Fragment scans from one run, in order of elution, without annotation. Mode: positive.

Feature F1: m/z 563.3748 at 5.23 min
strong (>30%): 563.3757
medium (5-30%): 561.3381
weak (<5%): 385.3129 337.1033 447.2755 560.3289 227.1263 233.0746 323.1776 505.3144

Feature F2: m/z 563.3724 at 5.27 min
strong (>30%): 563.3649
medium (5-30%): 561.3390 447.2673 337.1047 445.2539
weak (<5%): 111.0803 505.3192 165.0922 543.3315 221.1388

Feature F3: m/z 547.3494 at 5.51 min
strong (>30%): 307.0925 545.3513 171.1021 125.0948 337.1075
medium (5-30%): 387.2373 227.1315 545.2728 97.1018 359.2411

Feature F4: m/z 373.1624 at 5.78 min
strong (>30%): 268.2628 373.1619
medium (5-30%): 269.2673 149.0991 211.2038

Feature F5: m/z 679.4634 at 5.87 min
strong (>30%): 679.4624
medium (5-30%): 415.2840 677.3979
weak (<5%): 677.8916 365.1402 381.1367 416.2884 365.2303 337.1036 365.1970

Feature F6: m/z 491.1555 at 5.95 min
strong (>30%): 334.0968 149.0597 105.0333 475.1086
medium (5-30%): 371.0811 160.9913 476.1122 179.0017 335.0995 249.0436

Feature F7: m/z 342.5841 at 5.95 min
strong (>30%): 105.0332 149.0594
medium (5-30%): 265.0156 239.0004 220.9910 194.9743 204.9687 212.9831 283.0268 150.0621

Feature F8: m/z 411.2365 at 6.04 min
strong (>30%): 411.2368
medium (5-30%): 133.0642
weak (<5%): 211.0914 113.0595 127.1099

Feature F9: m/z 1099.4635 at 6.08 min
strong (>30%): 1099.4639
medium (5-30%): 1039.4443 1040.4460 979.4222
weak (<5%): 1041.4403 980.4233 783.4274 981.4337 525.1759 859.3841

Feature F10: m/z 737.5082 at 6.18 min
strong (>30%): 737.5059
weak (<5%): 735.4979 227.1301 149.0611 171.1036 735.4501 261.1495 735.3315 289.1793 423.2065

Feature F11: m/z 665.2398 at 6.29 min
strong (>30%): 351.1224 337.1073 663.4330 338.1102
medium (5-30%): 352.1242 353.1332 357.1465 335.1244

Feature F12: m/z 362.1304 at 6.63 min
strong (>30%): 105.0340 163.0764
medium (5-30%): 160.9916 179.0029 243.1004 197.0137 106.0376 164.0797
weak (<5%): 215.0245

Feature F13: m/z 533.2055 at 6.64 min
strong (>30%): 163.0764 503.1424 105.0340 362.1302 381.1048 399.1158
medium (5-30%): 504.1447 301.1117 160.9925 164.0797

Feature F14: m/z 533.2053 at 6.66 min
strong (>30%): 163.0761 105.0339 503.1424 362.1295 381.1043
medium (5-30%): 399.1151 504.1463 301.1108 149.0599 160.9923

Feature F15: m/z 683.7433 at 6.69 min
strong (>30%): 683.7396 163.0755 365.1413
medium (5-30%): 366.1410 681.4005 343.2276 680.4705 339.2573 681.4683 681.7340

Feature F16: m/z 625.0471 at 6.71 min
strong (>30%): 622.0344
medium (5-30%): 625.0385 623.0363 540.0120
weak (<5%): 477.9939

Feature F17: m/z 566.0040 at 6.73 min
strong (>30%): 566.0008
medium (5-30%): 563.9940 564.3290
weak (<5%): 133.0863 89.0593 177.1139 121.0648 451.2344 247.2059 407.2048

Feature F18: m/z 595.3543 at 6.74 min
strong (>30%): 595.3531
medium (5-30%): 593.3472 593.6805
weak (<5%): 133.0858 121.0647 89.0594 177.1125 407.2095 247.2087 551.6552

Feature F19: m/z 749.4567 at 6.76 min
strong (>30%): 749.4537
weak (<5%): 133.0865 177.1125 89.0597 746.4429 291.2332 247.2068 746.9479 121.0648 124.0806

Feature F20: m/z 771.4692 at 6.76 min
strong (>30%): 771.4670
weak (<5%): 133.0857 768.9611 177.1128 768.4581 89.0599 247.2071 291.2345 769.4705 121.0656

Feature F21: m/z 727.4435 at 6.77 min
strong (>30%): 727.4407
weak (<5%): 133.0860 89.0596 247.2073 724.4321 177.1131 291.2338 724.9329 121.0649 725.4344

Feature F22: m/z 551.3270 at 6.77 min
strong (>30%): 551.3268
medium (5-30%): 549.3214 549.6528 133.0858
weak (<5%): 121.0650 89.0598 247.2085 124.0799 177.1123 144.0776

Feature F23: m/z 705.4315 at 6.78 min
strong (>30%): 705.4293
weak (<5%): 133.0868 365.1399 702.4202 89.0601 702.9229 247.2074 177.1136 121.0652 291.2340

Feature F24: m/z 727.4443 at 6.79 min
strong (>30%): 727.4426
weak (<5%): 133.0870 724.4322 89.0599 724.9380 247.2085 291.2339 177.1129 725.4408 121.0654

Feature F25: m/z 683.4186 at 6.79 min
strong (>30%): 683.4155
weak (<5%): 133.0867 680.4066 89.0605 247.2085 680.9081 177.1130 291.2338 121.0656 102.0682

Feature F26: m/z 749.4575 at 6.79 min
strong (>30%): 749.4562
weak (<5%): 133.0861 746.4457 683.4168 247.2073 683.9207 89.0607 747.4553 746.9512 177.1139

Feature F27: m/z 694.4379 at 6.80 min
strong (>30%): 661.4031 661.9047 662.4048
medium (5-30%): 133.0865 691.4041 451.2347 669.3828 144.0773 247.2070 407.2087

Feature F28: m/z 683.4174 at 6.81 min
strong (>30%): 683.4161
weak (<5%): 133.0865 680.4055 680.9091 89.0604 247.2074 121.0652 291.2344 177.1136 640.3645

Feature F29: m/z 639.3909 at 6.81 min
strong (>30%): 639.3893
weak (<5%): 636.3812 133.0871 636.8832 89.0600 247.2068 177.1140 637.3821 121.0658 291.2348

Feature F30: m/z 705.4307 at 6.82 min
strong (>30%): 705.4295
medium (5-30%): 365.1405
weak (<5%): 702.4214 133.0865 639.3890 702.9280 247.2073 366.1432 177.1137 703.4226

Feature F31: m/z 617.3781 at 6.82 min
strong (>30%): 617.3757
weak (<5%): 540.0121 614.3670 133.0865 614.8701 89.0600 477.9948 247.2074 121.0659 558.0222

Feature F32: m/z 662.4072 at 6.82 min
strong (>30%): 662.4056
weak (<5%): 133.0866 658.8956 659.3994 247.2092 365.1394 121.0658

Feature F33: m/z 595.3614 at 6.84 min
strong (>30%): 595.3600
weak (<5%): 592.3519 592.8512 133.0862 89.0599 121.0654 593.3533 247.2060 177.1128

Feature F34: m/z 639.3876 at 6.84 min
strong (>30%): 639.3864
weak (<5%): 636.3761 133.0862 636.8815 121.0657 89.0598 365.1353 247.2061 637.3743 177.1112

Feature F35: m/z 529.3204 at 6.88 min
strong (>30%): 529.3190
weak (<5%): 526.3112 526.8150 89.0594 341.3070 133.0855 527.3104 121.0651 247.2078 419.2273

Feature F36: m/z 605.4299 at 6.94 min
strong (>30%): 605.4296
weak (<5%): 602.3536

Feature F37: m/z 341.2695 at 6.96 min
strong (>30%): 341.2701
medium (5-30%): 105.0353 163.0769
weak (<5%): 91.0552 339.2204 106.0381

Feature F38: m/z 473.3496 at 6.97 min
strong (>30%): 473.3497
weak (<5%): 472.3056

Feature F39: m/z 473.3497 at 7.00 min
strong (>30%): 473.3498
weak (<5%): 472.3019 472.8024

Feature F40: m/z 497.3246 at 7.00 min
strong (>30%): 497.3239
weak (<5%): 494.3156 89.0607 133.0864 494.8181 495.3310 379.1652 415.1877 397.1757 433.2017

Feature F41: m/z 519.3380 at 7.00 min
strong (>30%): 517.3767 519.3372

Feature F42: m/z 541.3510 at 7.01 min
strong (>30%): 541.3503
weak (<5%): 538.3392 133.0856 89.0600 539.3546 538.8397

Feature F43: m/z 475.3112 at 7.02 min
strong (>30%): 473.3499 475.3101

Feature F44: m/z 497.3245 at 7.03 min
strong (>30%): 497.3235
weak (<5%): 494.3166 494.8147 495.3220 89.0596 133.0864 397.1824

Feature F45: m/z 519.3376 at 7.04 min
strong (>30%): 519.3372 517.3763
weak (<5%): 516.8295

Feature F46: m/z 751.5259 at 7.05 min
strong (>30%): 751.5261

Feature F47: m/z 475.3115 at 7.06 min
strong (>30%): 475.3102 473.3494
medium (5-30%): 472.3018
weak (<5%): 472.8057 133.0877 89.0595

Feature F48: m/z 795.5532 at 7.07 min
strong (>30%): 795.5530

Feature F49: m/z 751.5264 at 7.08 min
strong (>30%): 751.5262

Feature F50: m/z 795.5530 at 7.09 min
strong (>30%): 795.5527

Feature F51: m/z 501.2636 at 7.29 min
strong (>30%): 501.2635
medium (5-30%): 445.2016 215.0460 371.1256 399.1962 427.1899 401.2109 446.2041 343.1320
weak (<5%): 345.1451

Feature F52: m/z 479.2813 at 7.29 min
strong (>30%): 219.0070 137.0005
medium (5-30%): 191.0114 200.9951 477.3224 237.0176 220.0094 293.0801 275.0695 349.1432

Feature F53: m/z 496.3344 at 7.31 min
strong (>30%): 496.3327
weak (<5%): 445.1987 215.0471 493.3230 493.8286 371.1294 399.1930 389.2577 289.1337 396.2827

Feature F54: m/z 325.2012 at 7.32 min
strong (>30%): 325.2004
medium (5-30%): 269.1378
weak (<5%): 270.1420

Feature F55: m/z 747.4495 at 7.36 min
strong (>30%): 445.2365 446.2395
medium (5-30%): 389.1742

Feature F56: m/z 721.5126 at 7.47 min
strong (>30%): 721.5121
weak (<5%): 719.4512

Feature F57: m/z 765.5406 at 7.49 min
strong (>30%): 765.5401
medium (5-30%): 451.2689
weak (<5%): 337.1079 452.2746 762.4601 763.5508 763.5223 763.4608 449.2559 762.5161

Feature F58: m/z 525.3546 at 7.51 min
strong (>30%): 525.3547
weak (<5%): 177.1161 89.0592 133.0871 522.3447 522.8390 505.3375 523.3343 191.1817

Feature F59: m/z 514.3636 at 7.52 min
strong (>30%): 389.2540 447.2950 236.9578 511.3396 313.2010 505.3384 331.2134 293.0202 117.0906
medium (5-30%): 511.8347

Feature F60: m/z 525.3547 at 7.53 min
strong (>30%): 525.3542
weak (<5%): 522.3410 523.3455 89.0601 522.8447

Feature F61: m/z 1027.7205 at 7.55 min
strong (>30%): 1027.7209
weak (<5%): 1025.4447 1025.6396

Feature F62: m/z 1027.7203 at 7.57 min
strong (>30%): 1027.7212
weak (<5%): 1025.4664 497.2783

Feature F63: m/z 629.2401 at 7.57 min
strong (>30%): 629.2401 261.1107
medium (5-30%): 409.1281 507.2052 410.1314
weak (<5%): 508.2072 262.1148 287.0880 627.4302 626.0104

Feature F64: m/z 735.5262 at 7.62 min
strong (>30%): 735.5271
weak (<5%): 615.4305 616.4383 733.4928 732.4974 437.2184

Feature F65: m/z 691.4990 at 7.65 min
strong (>30%): 691.5012
weak (<5%): 689.4788 688.4781 689.4293 631.4271 207.1959 337.1068

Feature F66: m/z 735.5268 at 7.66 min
strong (>30%): 735.5267
weak (<5%): 733.4556 732.5003 733.5024

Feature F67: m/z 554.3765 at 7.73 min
strong (>30%): 554.3748
weak (<5%): 513.3680 510.2822 551.8648 551.3627 552.3629

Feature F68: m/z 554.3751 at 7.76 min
strong (>30%): 554.3751
weak (<5%): 551.3748

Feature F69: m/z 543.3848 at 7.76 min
strong (>30%): 447.2951 389.2514 505.3396 313.2014 117.0911 331.2074
medium (5-30%): 448.3008 390.2572 233.1782 541.4045

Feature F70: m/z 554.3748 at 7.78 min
strong (>30%): 554.3745
weak (<5%): 551.3712

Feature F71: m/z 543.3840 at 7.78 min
strong (>30%): 447.2937 389.2547 505.3374 117.0911 313.2017 331.2118
medium (5-30%): 448.2981 175.1334 371.2388 506.3395

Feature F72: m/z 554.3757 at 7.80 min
strong (>30%): 554.3748
weak (<5%): 551.3784

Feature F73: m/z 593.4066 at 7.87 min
strong (>30%): 593.4073
medium (5-30%): 411.3643 591.3859 590.3879 591.3146
weak (<5%): 412.3692 535.2573 393.3559 590.8754

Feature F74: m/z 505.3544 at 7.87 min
strong (>30%): 505.3528
medium (5-30%): 502.3832 503.3300 503.3751
weak (<5%): 377.1898 502.3246

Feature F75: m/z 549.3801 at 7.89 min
strong (>30%): 549.3793
medium (5-30%): 547.3689
weak (<5%): 546.4103 546.3630

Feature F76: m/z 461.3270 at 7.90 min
strong (>30%): 461.3264
medium (5-30%): 458.3524 422.3527
weak (<5%): 459.3362 343.2236 142.0625 147.1183 404.3392 82.9425 276.2787

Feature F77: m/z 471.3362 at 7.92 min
strong (>30%): 471.3330 307.1094
medium (5-30%): 113.0232 363.1751 251.0450 185.0091 419.2387 169.0866 469.3644 203.0202

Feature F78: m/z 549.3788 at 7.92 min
strong (>30%): 549.3806 546.4086
medium (5-30%): 547.4095 547.3650
weak (<5%): 545.3987 546.3525 155.0688

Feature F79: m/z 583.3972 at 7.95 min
strong (>30%): 583.3957
weak (<5%): 581.3028 581.3969 558.0109 581.8480

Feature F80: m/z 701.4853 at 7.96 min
strong (>30%): 701.4863
medium (5-30%): 699.4641 698.4454

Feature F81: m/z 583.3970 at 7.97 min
strong (>30%): 583.3955
weak (<5%): 581.2936 581.3672 463.2128 580.3834 581.8834

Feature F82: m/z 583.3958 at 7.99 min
strong (>30%): 583.3955
weak (<5%): 581.3887

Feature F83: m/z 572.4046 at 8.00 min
strong (>30%): 447.2952 389.2527 505.3363 563.3800 331.2077 175.1330 569.4070 117.0909
medium (5-30%): 313.1967 233.1760

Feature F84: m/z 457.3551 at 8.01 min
strong (>30%): 457.3550
medium (5-30%): 455.3510 137.1309 219.1760 147.1174
weak (<5%): 105.0695 173.1308 123.1159 171.1197 421.3599

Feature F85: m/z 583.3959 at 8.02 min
strong (>30%): 583.3953

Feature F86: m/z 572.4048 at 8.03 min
strong (>30%): 447.2971 389.2536 505.3371 117.0908 569.4069 331.2104 563.3786 313.2004 175.1328 448.2986

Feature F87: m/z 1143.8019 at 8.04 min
strong (>30%): 1143.8029
weak (<5%): 1143.6224 1142.5028 1143.5022

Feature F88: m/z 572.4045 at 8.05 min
strong (>30%): 389.2517 447.2943 505.3382 569.4065 117.0906 563.3798 331.2100 313.2029 175.1339
medium (5-30%): 570.4072

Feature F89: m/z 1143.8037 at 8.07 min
strong (>30%): 1143.8021
weak (<5%): 601.3172

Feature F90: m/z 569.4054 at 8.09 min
strong (>30%): 569.4042
medium (5-30%): 389.2520 447.2937 505.3356 563.3827 567.3178 117.0910 313.2014 331.2061 567.3901

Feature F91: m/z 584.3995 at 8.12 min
strong (>30%): 582.3878 584.3990 582.8946 262.9981 180.9897 265.0001 264.0001
medium (5-30%): 235.0003 162.9798 244.9845

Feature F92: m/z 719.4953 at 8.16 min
strong (>30%): 719.4963
weak (<5%): 717.4765 717.5193 716.4536 716.9653

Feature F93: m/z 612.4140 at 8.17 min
strong (>30%): 612.4167
medium (5-30%): 609.3425 610.3467
weak (<5%): 317.1701 609.3997 431.1020 609.8581 610.8721

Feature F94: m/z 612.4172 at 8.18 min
strong (>30%): 612.4166
weak (<5%): 609.3420 610.3459 609.4103 317.1698 283.2666 318.1820 337.1028 609.2980 315.0995

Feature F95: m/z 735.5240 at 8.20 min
strong (>30%): 735.5273
medium (5-30%): 733.4932 732.4849
weak (<5%): 732.4034

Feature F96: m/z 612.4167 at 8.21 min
strong (>30%): 612.4167
weak (<5%): 609.3441 283.2646 315.1022 610.3473 269.1362 259.0349 609.4208

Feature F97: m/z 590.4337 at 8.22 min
strong (>30%): 587.4138 588.4191 397.2237
medium (5-30%): 379.2126 117.0909 108.0870 157.1216 175.1335 533.2523 171.0309

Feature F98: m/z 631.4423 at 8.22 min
strong (>30%): 631.4434
medium (5-30%): 629.4518 629.4207 628.4449
weak (<5%): 628.6165

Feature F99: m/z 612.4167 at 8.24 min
strong (>30%): 612.4161
weak (<5%): 609.3407 610.3444

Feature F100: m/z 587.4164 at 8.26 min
strong (>30%): 587.4155 87.0438
medium (5-30%): 117.0909 99.0809 175.1322 157.1222 108.0854 115.0752 585.4308 411.3638

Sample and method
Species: Homo sapiens
Acquired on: maXis
Run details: treatment: after probiotic supplement; clinical group: pregnant; method: C18 RP-UHPLC, positive, Bruker maXis Impact; material: rectal swab
Study: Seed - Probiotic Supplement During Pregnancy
